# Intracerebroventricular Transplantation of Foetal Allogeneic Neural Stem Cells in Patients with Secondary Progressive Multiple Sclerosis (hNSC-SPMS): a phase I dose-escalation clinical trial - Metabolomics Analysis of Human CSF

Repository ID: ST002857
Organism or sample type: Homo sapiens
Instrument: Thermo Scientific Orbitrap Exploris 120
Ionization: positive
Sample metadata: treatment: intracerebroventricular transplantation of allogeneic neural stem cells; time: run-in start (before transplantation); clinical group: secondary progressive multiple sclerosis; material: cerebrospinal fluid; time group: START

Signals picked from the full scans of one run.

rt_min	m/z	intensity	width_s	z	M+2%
1.79	244.154	2.4e5	2	-	-
1.79	283.175	1.3e5	1	-	-
1.79	285.206	6.7e4	10	-	-
1.79	165.983	6.6e4	5	-	-
1.79	112.520	6.1e4	1	-	-
1.79	102.010	6.0e4	5	-	-
1.79	158.986	5.6e4	3	-	-
1.80	99.011	3.0e5	9	-	-
1.80	158.096	1.7e5	1	-	-
1.80	114.964	1.4e5	8	-	-
1.80	331.915	8.6e4	8	-	-
1.80	187.096	8.2e4	15	-	-
1.80	152.071	7.3e4	5	-	-
1.80	555.176	6.2e4	1	-	-
1.80	365.194	5.7e4	14	-	-
1.80	311.222	5.4e4	1	-	-
1.80	344.228	3.7e5	1	-	-
1.80	91.505	1.4e5	3	-	-
1.80	143.107	1.0e5	3	-	-
1.80	155.070	9.7e4	29	-	-
1.80	629.196	8.1e4	4	-	-
1.80	107.518	8.1e4	5	-	-
1.80	283.190	7.7e4	67	-	-
1.80	247.144	3.5e5	1	-	-
1.80	90.507	3.0e5	7	-	-
1.80	183.099	2.8e5	1	-	-
1.80	200.996	9.4e4	9	-	-
1.81	180.100	6.6e5	1	-	-
1.81	388.254	5.1e5	1	-	-
1.81	119.030	1.4e5	2	-	-
1.81	225.110	1.3e5	2	-	-
1.81	113.017	1.2e5	4	-	-
1.81	835.606	4.9e5	1	-	-
1.81	255.157	1.1e5	1	-	-
1.82	890.580	6.4e5	1	-	-
1.82	786.630	6.1e5	1	-	-
1.82	835.669	4.3e5	1	-	-
1.82	955.548	4.0e5	1	-	-
1.82	954.191	3.5e5	1	-	-
1.82	785.867	2.6e5	2	-	-
1.83	664.160	7.7e5	1	-	-
1.83	737.955	7.7e5	1	-	-
1.83	663.959	7.5e5	1	-	-
1.83	114.092	6.0e5	1	-	-
1.83	947.939	5.7e5	1	-	-
1.83	738.066	5.3e5	1	-	-
1.83	948.225	5.3e5	2	-	-
1.83	664.059	5.0e5	2	-	-
1.83	804.934	4.8e5	1	-	-
1.83	948.368	4.4e5	1	-	-
1.83	805.059	4.0e5	2	-	-
1.83	663.759	3.7e5	1	2	-
1.83	919.925	3.6e5	2	-	-
1.83	947.795	3.4e5	1	-	-
1.83	831.821	2.9e5	1	-	-
1.83	919.782	2.2e5	1	-	-
1.83	829.321	2.1e5	2	-	-
1.84	948.081	5.9e5	2	-	-
1.84	715.832	2.9e5	2	-	-
1.84	805.310	2.5e5	2	-	-
1.84	107.020	2.3e5	9	-	-
1.84	459.257	2.1e5	2	-	-
1.84	663.858	4.3e5	1	2	-
1.84	948.653	3.4e5	2	-	-
1.84	833.445	1.8e5	1	-	-
1.84	192.976	3.4e5	53	-	-
1.84	171.138	3.4e5	2	-	-
1.84	114.967	2.0e5	5	-	-
1.84	239.175	1.7e5	1	-	-
1.85	102.509	3.7e5	6	-	-
1.85	115.964	2.0e5	5	-	-
1.85	169.086	1.5e5	11	-	-
1.85	112.967	1.3e5	9	-	-
1.85	363.238	3.2e5	2	-	-
1.86	213.142	5.8e5	2	-	-
1.86	966.499	5.1e5	3	-	-
1.86	865.601	2.4e5	4	-	-
1.86	966.885	2.1e5	3	-	-
1.86	405.239	2.1e5	82	-	-
1.86	91.006	1.7e5	11	-	-
1.86	966.555	6.8e5	1	-	-
1.86	959.607	4.4e5	3	-	-
1.86	908.838	4.1e5	1	-	-
1.86	966.776	4.0e5	1	-	-
1.86	865.727	2.2e5	3	-	-
1.86	103.508	2.0e5	5	-	-
1.86	104.507	1.7e5	4	-	-
1.86	763.868	1.7e5	3	3	-
1.87	959.383	6.7e5	2	-	-
1.87	966.388	5.8e5	2	-	-
1.87	966.610	4.6e5	2	-	-
1.87	959.162	3.3e5	2	-	-
1.87	862.350	1.9e5	2	-	-
1.87	764.424	1.9e5	2	-	-
1.87	953.823	1.6e5	2	-	-
1.87	915.575	1.4e5	1	-	-
1.87	959.273	5.7e5	2	-	-
1.87	966.332	5.1e5	2	3	-
1.87	385.220	4.5e5	2	-	-
1.87	966.720	4.1e5	3	-	-
1.87	102.034	3.8e5	8	-	-
1.87	908.944	2.9e5	1	-	-
1.87	915.472	2.3e5	2	-	-
1.87	837.713	2.1e5	2	-	-
1.87	959.105	1.9e5	2	-	-
1.87	865.475	1.9e5	3	-	-
1.87	690.283	1.7e5	2	-	-
1.87	955.333	1.4e5	2	-	-
1.88	321.131	5.6e5	1	-	-
1.88	966.442	4.4e5	3	-	-
1.88	862.726	4.1e5	2	-	-
1.88	269.211	3.7e5	84	-	-
1.88	859.601	2.5e5	2	-	-
1.88	766.646	2.4e5	3	3	-
1.88	959.551	2.2e5	3	-	-
1.88	908.997	2.2e5	3	-	-
1.88	954.048	2.1e5	1	-	-
1.88	952.381	1.9e5	2	-	-
1.88	257.168	1.9e5	2	-	-
1.88	859.851	1.7e5	2	-	-
1.88	153.949	1.5e5	3	-	-
1.88	169.122	1.4e5	4	-	-
1.88	952.158	9.7e4	2	-	-
1.88	68.993	7.0e5	7	-	-
1.88	959.440	6.3e5	2	-	-
1.88	766.757	3.1e5	2	3	-
1.88	211.144	3.0e5	1	-	-
1.88	764.312	3.0e5	2	-	-
1.88	862.977	2.7e5	2	-	-
1.88	90.005	2.2e5	10	-	-
1.88	690.382	2.1e5	2	-	-
1.88	170.096	2.0e5	75	-	-
1.88	119.029	1.6e5	3	-	-
1.88	157.988	1.6e5	8	-	-
1.88	76.039	1.3e5	4	-	-
1.88	152.047	1.1e5	6	-	-
1.89	441.246	5.0e5	1	-	-
1.89	90.007	4.2e5	23	-	-
1.89	966.275	3.6e5	2	-	-
1.89	287.889	3.6e5	6	-	-
1.89	94.045	2.3e5	12	-	-
1.89	915.735	1.9e5	2	-	-
1.89	158.986	1.1e5	6	-	-
1.89	862.851	4.6e5	1	-	-
1.89	267.043	2.5e5	3	-	-
1.89	194.115	1.5e5	1	-	-
1.89	172.133	1.4e5	2	-	-
1.89	834.837	1.2e5	5	-	-
1.89	171.985	9.9e4	3	-	-
1.89	188.000	9.6e4	4	-	-
1.89	241.180	9.2e4	3	-	-
1.89	98.014	5.1e5	63	-	-
1.89	119.523	3.0e5	6	-	-
1.89	859.475	3.0e5	3	-	-
1.89	328.916	2.8e5	5	-	-
1.89	156.991	2.1e5	7	-	-
1.89	115.016	1.7e5	5	-	-
1.89	94.502	1.7e5	6	-	-
1.89	957.663	1.3e5	2	-	-
1.89	146.081	9.8e4	6	-	-
1.89	117.960	8.6e4	2	-	-
1.90	155.994	3.3e5	10	-	-
1.90	959.326	2.6e5	2	-	-
1.90	464.131	1.7e5	7	-	-
1.90	593.158	1.7e5	14	-	-
1.90	259.154	9.4e4	12	-	-
1.90	213.076	8.6e4	6	-	-
1.90	127.075	8.6e4	4	-	-
1.90	89.011	8.0e4	1	-	-
1.90	112.528	7.3e5	65	-	-
1.90	111.969	4.7e5	9	-	-
1.90	140.068	3.9e5	8	-	-
1.90	273.167	3.9e5	1	-	-
1.90	554.176	2.8e5	12	1	-
1.90	519.139	2.7e5	90	-	-
1.90	93.504	2.3e5	6	-	-
1.90	109.101	2.1e5	2	-	-
1.90	330.163	1.9e5	79	-	-
1.90	952.103	1.4e5	2	-	-
1.90	158.081	1.1e5	3	-	-
1.90	186.956	8.5e4	2	-	-
1.90	300.262	8.4e4	3	-	-
1.91	361.222	3.5e5	85	1	-
1.91	297.242	2.8e5	86	-	-
1.91	633.151	2.1e5	4	-	-
1.91	172.006	1.9e5	11	-	-
1.91	98.016	1.7e5	6	-	-
1.91	203.081	1.5e5	2	-	-
1.91	112.520	1.5e5	2	-	-
1.91	630.193	1.3e5	4	-	-
1.91	158.096	1.1e5	3	-	-
1.91	702.214	1.1e5	13	-	-
1.91	129.979	1.0e5	3	-	-
1.91	690.483	1.0e5	2	-	-
1.91	355.070	9.2e4	6	-	-
1.91	181.072	9.2e4	6	-	-
1.91	110.519	5.9e5	12	-	-
1.91	152.995	4.2e5	11	-	-
1.91	137.133	2.3e5	1	-	-
1.91	445.278	2.0e5	1	-	-
